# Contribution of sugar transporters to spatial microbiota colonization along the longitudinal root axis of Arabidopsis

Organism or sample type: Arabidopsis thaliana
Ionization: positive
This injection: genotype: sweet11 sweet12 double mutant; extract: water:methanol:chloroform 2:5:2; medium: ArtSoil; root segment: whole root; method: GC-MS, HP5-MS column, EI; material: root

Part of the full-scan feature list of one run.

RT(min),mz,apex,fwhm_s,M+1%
11.39,110.0,3.3e3,2,-
11.39,229.1,2.2e4,2,23
11.39,245.1,1.9e4,2,21
11.39,157.0,1.8e4,2,-
11.39,139.1,1.0e4,2,-
11.39,96.0,4.0e3,3,-
11.39,201.1,3.6e3,2,-
11.39,141.0,3.2e3,3,-
11.39,87.0,3.1e3,3,-
11.40,172.1,5.2e3,2,-
11.40,171.0,2.1e4,2,-
11.40,199.0,6.2e3,2,-
11.40,100.0,9.0e3,2,-
11.40,329.1,5.8e3,2,-
11.40,257.1,5.2e3,4,-
11.44,217.1,4.9e3,3,-
11.46,221.1,7.7e3,2,-
11.46,191.0,7.5e3,2,-
11.46,115.0,4.8e3,2,-
11.46,177.0,3.3e3,2,-
11.46,235.1,3.2e3,2,19
11.46,233.1,3.0e3,2,-
11.46,189.0,2.7e3,2,-
11.46,143.0,2.7e3,4,-
11.46,247.1,8.4e3,2,22
11.46,175.1,6.2e3,2,-
11.46,91.0,5.7e3,2,-
11.46,107.0,5.0e3,40,-
11.46,205.1,4.7e3,2,-
11.46,151.0,4.3e3,2,-
11.46,179.0,3.6e3,2,-
11.46,81.0,3.0e3,2,-
11.46,135.0,2.8e3,3,-
11.47,128.0,4.0e3,3,-
11.47,124.1,3.1e3,2,-
11.47,146.1,8.9e3,2,-
11.47,120.1,1.6e4,2,17
11.47,243.1,3.3e3,2,-
11.48,271.0,3.7e3,2,-
11.49,112.0,3.1e3,2,-
11.51,239.0,1.9e4,2,24
11.51,342.1,1.1e4,2,33
11.52,142.0,2.5e3,2,-
11.52,84.0,4.0e3,5,-
11.53,447.1,3.3e3,2,40
11.53,117.0,6.7e3,2,-
11.53,292.1,1.7e4,2,27
11.53,205.1,7.9e3,2,25
11.53,220.1,7.4e3,2,-
11.53,217.1,6.6e3,2,-
11.53,221.0,2.8e3,2,-
11.54,83.1,5.0e3,2,-
11.54,231.1,2.9e3,2,-
11.56,191.0,5.4e3,3,-
11.57,232.0,5.0e3,2,-
11.57,242.1,2.7e3,2,-
11.60,220.1,1.7e4,2,-
11.60,218.1,1.4e4,1,-
11.60,243.2,4.3e3,2,27
11.62,297.1,4.2e3,2,24
11.62,295.1,2.2e4,1,-
11.62,355.1,1.4e4,1,36
11.62,281.0,1.0e4,2,32
11.62,296.1,7.7e3,1,-
11.62,205.0,3.1e3,2,-
11.63,341.0,1.7e4,1,32
11.63,267.0,7.5e3,2,-
11.63,324.9,7.1e3,1,28
11.63,326.9,2.6e3,2,32
11.64,219.1,9.5e3,2,-
11.66,83.1,3.7e3,2,-
11.69,292.1,1.6e4,2,32
11.69,102.0,3.1e3,3,-
11.69,362.1,2.6e3,1,-
11.69,189.0,2.6e3,2,-
11.69,220.1,8.4e3,2,-
11.69,205.1,7.8e3,2,-
11.69,221.0,3.3e3,2,-
11.70,204.0,4.0e3,3,-
11.73,383.1,4.8e3,2,26
11.73,169.1,5.8e3,2,-
11.75,247.1,6.5e3,2,26
11.75,157.0,3.0e3,3,-
11.75,203.0,2.5e3,2,-
11.76,129.0,9.1e3,2,-
11.76,100.0,5.6e3,2,-
11.76,257.0,4.2e3,2,29
11.76,198.0,2.8e3,2,-
11.76,128.0,2.6e3,4,-
11.79,70.0,5.4e3,3,-
11.79,363.1,2.3e4,2,22
11.79,110.0,5.8e3,3,-
11.79,224.0,3.7e3,2,-
11.80,114.0,2.6e3,2,-
11.80,250.1,8.9e3,2,21
11.80,299.0,7.7e3,2,30
11.80,132.0,7.6e3,2,-
11.80,105.0,6.6e3,2,-
11.80,156.1,3.9e3,2,-
11.80,116.0,3.5e3,3,-
11.80,133.1,1.8e4,2,-
11.80,84.0,1.0e4,2,-
11.80,146.1,5.9e3,3,-
11.80,118.0,4.0e3,2,-
11.81,91.0,7.8e3,2,-
11.81,102.0,4.7e3,2,-
11.81,104.0,3.7e3,2,-
11.82,83.1,2.5e3,3,-
11.82,184.0,7.5e3,5,-
11.82,369.1,3.4e3,2,21
11.83,272.1,3.1e3,2,-
11.83,171.0,3.2e3,2,-
11.87,332.1,3.8e3,2,-
11.87,333.1,2.8e3,2,31
11.88,85.1,5.9e3,2,-
11.89,71.1,6.9e3,2,-
11.89,99.0,2.9e3,3,-
11.92,70.0,4.1e3,3,-
11.92,102.0,2.7e3,3,-
11.92,245.0,2.7e3,2,-
11.92,171.0,2.5e3,3,-
11.92,131.0,1.8e4,2,-
11.92,74.0,1.4e4,2,-
11.92,128.0,7.8e3,2,-
11.92,114.1,5.1e3,1,-
11.92,144.0,4.7e3,2,-
11.92,61.0,3.9e3,2,-
11.92,145.0,3.6e3,2,-
11.92,158.1,3.2e3,2,-
11.92,190.0,3.0e3,2,-
11.92,86.0,2.6e3,3,-
11.93,100.0,9.9e3,2,-
11.93,244.0,8.2e3,2,-
11.93,132.0,8.1e3,2,-
11.93,118.0,7.7e3,2,-
11.93,143.0,7.6e3,2,-
11.93,141.1,6.2e3,2,-
11.93,261.1,6.0e3,2,-
11.93,115.0,5.5e3,2,-
11.93,186.0,5.1e3,2,-
11.93,233.1,4.4e3,2,-
11.93,215.1,4.0e3,2,-
11.93,202.0,3.8e3,2,-
11.93,276.1,3.6e3,2,-
11.93,243.1,3.5e3,3,-
11.93,142.0,2.9e3,2,-
11.93,177.0,2.7e3,2,-
11.93,72.1,6.8e3,3,-
11.93,129.0,5.6e3,7,-
11.93,231.1,5.1e3,2,-
11.93,157.0,4.2e3,2,-
11.93,101.0,3.2e3,3,-
11.93,189.0,2.5e3,2,-
11.93,306.1,2.2e4,2,31
11.93,117.0,2.1e4,2,-
11.93,205.1,1.7e4,2,25
11.93,221.0,2.8e3,5,-
11.94,234.1,1.2e4,2,23
11.94,191.0,6.4e3,3,-
11.95,299.0,2.5e3,3,-
11.95,218.1,6.5e3,3,-
11.95,217.1,1.2e4,2,-
11.98,155.0,5.0e3,3,-
11.99,211.0,1.5e4,4,20
11.99,227.1,1.3e4,2,25
11.99,344.2,8.0e3,1,37
11.99,154.0,4.5e3,2,-
11.99,301.1,6.1e3,1,34
11.99,139.0,3.0e3,2,-
11.99,283.0,5.7e3,4,21
12.00,241.0,3.7e3,2,24
12.03,156.1,5.5e3,2,-
12.03,157.0,3.6e3,4,-
12.04,174.1,3.3e3,2,-
12.04,327.1,3.8e3,1,-
12.06,244.1,5.0e3,4,-
12.07,295.2,4.7e3,2,27
12.07,310.1,4.5e3,2,-
12.08,217.1,1.1e4,2,-
12.09,292.1,3.1e3,2,-
12.10,219.1,2.7e3,3,-
12.12,170.0,2.7e3,2,-
12.13,159.0,5.5e3,2,-
12.13,188.1,4.2e3,2,-
12.13,243.1,3.5e3,2,-
12.13,70.1,9.5e3,2,-
12.13,102.0,6.2e3,2,-
12.13,216.1,4.5e3,2,-
12.13,162.0,3.3e3,1,-
12.17,101.0,7.0e3,4,-
12.17,174.0,7.3e3,2,-
12.17,83.1,3.0e3,4,-
12.17,172.0,2.9e3,2,-
12.18,204.1,2.2e4,2,23
12.18,133.0,2.1e4,2,-
12.18,130.0,1.4e4,3,-
12.18,245.2,1.1e4,2,-
12.18,140.0,1.0e4,2,-
12.18,221.1,8.4e3,2,26
12.18,132.0,8.0e3,2,-
